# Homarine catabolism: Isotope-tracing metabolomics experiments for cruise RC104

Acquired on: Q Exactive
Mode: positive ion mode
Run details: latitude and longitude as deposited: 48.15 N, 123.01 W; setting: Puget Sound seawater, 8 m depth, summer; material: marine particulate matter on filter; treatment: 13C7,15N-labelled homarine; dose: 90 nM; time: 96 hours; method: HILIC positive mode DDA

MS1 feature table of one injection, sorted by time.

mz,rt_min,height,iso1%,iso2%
263.1421,2.06,5.4e4,-,-
286.2008,2.06,3.0e4,-,-
284.2062,2.06,2.4e4,-,-
340.2671,2.06,1.4e4,-,-
265.1543,2.08,7.5e4,-,-
191.0912,2.08,3.8e4,-,-
226.1283,2.08,3.8e4,-,-
219.0567,2.08,3.5e4,-,-
679.5113,2.08,3.5e4,47,-
539.2459,2.08,2.2e4,-,-
194.0811,2.08,2.1e4,-,-
500.2333,2.08,1.8e4,-,-
383.1033,2.08,1.7e4,-,-
135.1015,2.10,7.4e4,-,-
213.1119,2.10,7.2e4,-,-
230.1385,2.10,6.5e4,-,-
258.1697,2.10,4.8e4,-,-
221.1170,2.10,4.4e4,-,-
394.1702,2.10,3.1e4,-,-
442.2581,2.10,3.1e4,-,-
550.2857,2.10,2.8e4,-,-
173.1283,2.10,2.6e4,-,-
142.1225,2.10,2.5e4,-,-
300.2277,2.10,2.3e4,-,-
562.3219,2.10,2.3e4,-,-
117.0911,2.10,1.9e4,-,-
384.3579,2.10,1.8e4,-,-
103.0869,2.10,1.3e4,-,-
102.0917,2.13,4.2e4,-,-
256.1539,2.13,4.0e4,-,-
193.0858,2.13,3.0e4,-,-
275.2326,2.13,2.9e4,-,-
105.0437,2.13,2.4e4,-,-
178.1225,2.13,1.2e4,-,-
380.1910,2.13,1.2e4,-,-
211.0963,2.15,7.8e4,-,-
356.2539,2.15,6.8e4,-,-
228.1228,2.15,5.8e4,-,-
230.1748,2.15,5.5e4,-,-
422.2015,2.15,3.9e4,-,-
508.2386,2.15,3.5e4,-,-
380.1731,2.15,3.1e4,-,-
160.1330,2.15,2.5e4,-,-
107.0705,2.15,2.4e4,-,-
61.0403,2.15,1.9e4,-,-
470.3697,2.15,1.9e4,-,-
407.2034,2.15,1.6e4,-,-
513.1938,2.15,1.5e4,-,-
62.9824,2.15,1.4e4,-,-
399.2596,2.15,1.1e4,-,-
453.3430,2.18,7.9e4,34,-
187.1439,2.18,5.4e4,-,-
555.2405,2.18,2.0e4,-,-
234.1850,2.18,1.8e4,-,-
67.0423,2.18,1.6e4,-,-
128.1070,2.18,1.5e4,-,-
240.1955,2.20,4.9e4,-,-
282.1543,2.20,2.9e4,-,-
257.1128,2.20,2.3e4,-,-
286.1757,2.20,2.2e4,-,-
246.2061,2.20,2.1e4,-,-
336.1913,2.20,1.6e4,-,-
318.1807,2.20,1.6e4,-,-
492.3233,2.20,1.5e4,-,-
244.1177,2.20,1.5e4,-,-
102.0341,2.20,1.5e4,-,-
344.1699,2.20,1.3e4,-,-
149.1324,2.20,1.2e4,-,-
566.4270,2.22,3.0e4,-,-
469.3382,2.22,2.6e4,-,-
267.1951,2.22,2.3e4,-,-
316.1983,2.22,1.4e4,-,-
352.1960,2.25,7.5e4,-,-
348.2739,2.25,6.9e4,-,-
262.1646,2.25,6.0e4,-,-
302.2069,2.25,4.8e4,-,-
437.3118,2.25,4.1e4,-,-
289.1277,2.25,4.0e4,-,-
323.1824,2.25,2.2e4,-,-
498.3058,2.25,2.0e4,-,-
228.0686,2.25,1.5e4,-,-
359.2251,2.25,1.4e4,-,-
391.2084,2.27,3.8e4,-,-
283.1384,2.27,3.2e4,-,-
151.0865,2.27,2.8e4,-,-
197.0807,2.27,1.5e4,-,-
356.1910,2.29,8.0e4,-,-
368.1911,2.29,3.7e4,-,-
265.1795,2.29,2.8e4,-,-
307.1174,2.29,2.0e4,-,-
206.0810,2.32,7.1e4,-,-
457.3378,2.32,3.2e4,-,-
124.0757,2.32,2.8e4,-,-
138.0912,2.32,2.6e4,-,-
288.1437,2.32,2.3e4,-,-
139.1229,2.32,1.9e4,-,-
385.2804,2.32,1.7e4,-,-
155.1177,2.32,1.6e4,-,-
550.3958,2.32,1.5e4,-,-
321.1666,2.34,7.9e4,-,-
137.0708,2.34,7.5e4,-,-
292.1750,2.34,7.0e4,-,-
352.2477,2.34,5.5e4,-,-
400.2435,2.34,4.3e4,-,-
317.1492,2.34,3.8e4,-,-
324.1648,2.34,3.4e4,-,-
450.2150,2.34,3.3e4,-,-
373.2441,2.34,3.1e4,-,-
249.1265,2.34,2.6e4,-,-
644.2942,2.34,2.3e4,-,-
272.1965,2.37,7.9e4,-,-
193.1222,2.37,7.0e4,-,-
317.2104,2.37,6.3e4,-,-
229.1068,2.37,6.1e4,-,-
402.2329,2.37,6.1e4,-,-
430.2795,2.37,5.6e4,-,-
129.1022,2.37,5.1e4,-,-
299.2001,2.37,4.9e4,-,-
359.2286,2.37,4.9e4,-,-
357.2379,2.37,3.6e4,-,-
201.1120,2.37,3.0e4,-,-
329.1492,2.37,2.8e4,-,-
396.1860,2.37,2.7e4,-,-
157.1010,2.37,2.5e4,-,-
446.2742,2.37,2.4e4,-,-
388.1961,2.37,2.2e4,-,-
446.2593,2.37,2.2e4,-,-
346.2219,2.37,2.1e4,-,-
227.1427,2.37,2.1e4,-,-
106.0654,2.37,1.8e4,-,-
596.3790,2.37,1.7e4,-,-
112.0759,2.37,1.6e4,-,-
219.1225,2.37,1.6e4,-,-
187.0963,2.39,7.7e4,-,-
362.2532,2.39,7.7e4,-,-
325.2117,2.39,7.7e4,-,-
274.1281,2.39,7.4e4,-,-
120.0809,2.39,7.2e4,-,-
416.2274,2.39,6.9e4,-,-
335.1331,2.39,6.8e4,-,-
281.1743,2.39,6.8e4,-,-
334.2220,2.39,6.7e4,-,-
287.2325,2.39,6.4e4,-,-
152.1068,2.39,6.4e4,-,-
398.2016,2.39,6.2e4,-,-
570.3633,2.39,6.1e4,36,-
332.2064,2.39,5.6e4,-,-
418.2431,2.39,5.6e4,-,-
195.1015,2.39,5.5e4,-,-
274.1645,2.39,5.4e4,-,-
196.1542,2.39,5.3e4,-,-
274.1758,2.39,5.3e4,-,-
157.0858,2.39,5.1e4,-,-
332.2175,2.39,5.0e4,-,-
444.2587,2.39,4.8e4,-,-
382.1702,2.39,4.7e4,-,-
432.2226,2.39,4.7e4,-,-
227.1387,2.39,4.6e4,-,-
121.0649,2.39,4.5e4,-,-
372.2013,2.39,4.4e4,-,-
318.2020,2.39,4.4e4,-,-
376.2325,2.39,4.2e4,-,-
184.1331,2.39,4.1e4,-,-
274.2121,2.39,4.1e4,-,-
318.1908,2.39,4.1e4,-,-
306.1543,2.39,4.0e4,-,-
111.0807,2.39,3.8e4,-,-
260.1490,2.39,3.7e4,-,-
390.2117,2.39,3.7e4,-,-
166.0861,2.39,3.6e4,-,-
295.1536,2.39,3.5e4,-,-
197.1171,2.39,3.5e4,-,-
260.1854,2.39,3.5e4,-,-
186.1123,2.39,3.4e4,-,-
207.1014,2.39,3.4e4,-,-
228.1593,2.39,3.4e4,-,-
277.1431,2.39,3.4e4,-,-
177.0908,2.39,3.3e4,-,-
141.0909,2.39,3.3e4,-,-
107.0494,2.39,3.3e4,-,-
255.1224,2.39,3.3e4,-,-
288.1913,2.39,3.3e4,-,-
218.1385,2.39,3.3e4,-,-
365.1953,2.39,3.1e4,-,-
345.2131,2.39,3.1e4,-,-
414.2118,2.39,3.1e4,-,-
210.1123,2.39,3.1e4,-,-
86.0969,2.39,3.1e4,-,-
137.0596,2.39,3.0e4,-,-
248.1490,2.39,3.0e4,-,-
294.1543,2.39,3.0e4,-,-
125.0598,2.39,2.9e4,-,-
328.1750,2.39,2.9e4,-,-
246.1697,2.39,2.9e4,-,-
388.2689,2.39,2.8e4,-,-
416.2637,2.39,2.8e4,-,-
484.3489,2.39,2.8e4,-,-
334.1855,2.39,2.8e4,-,-
288.1802,2.39,2.7e4,-,-
458.2379,2.39,2.7e4,-,-
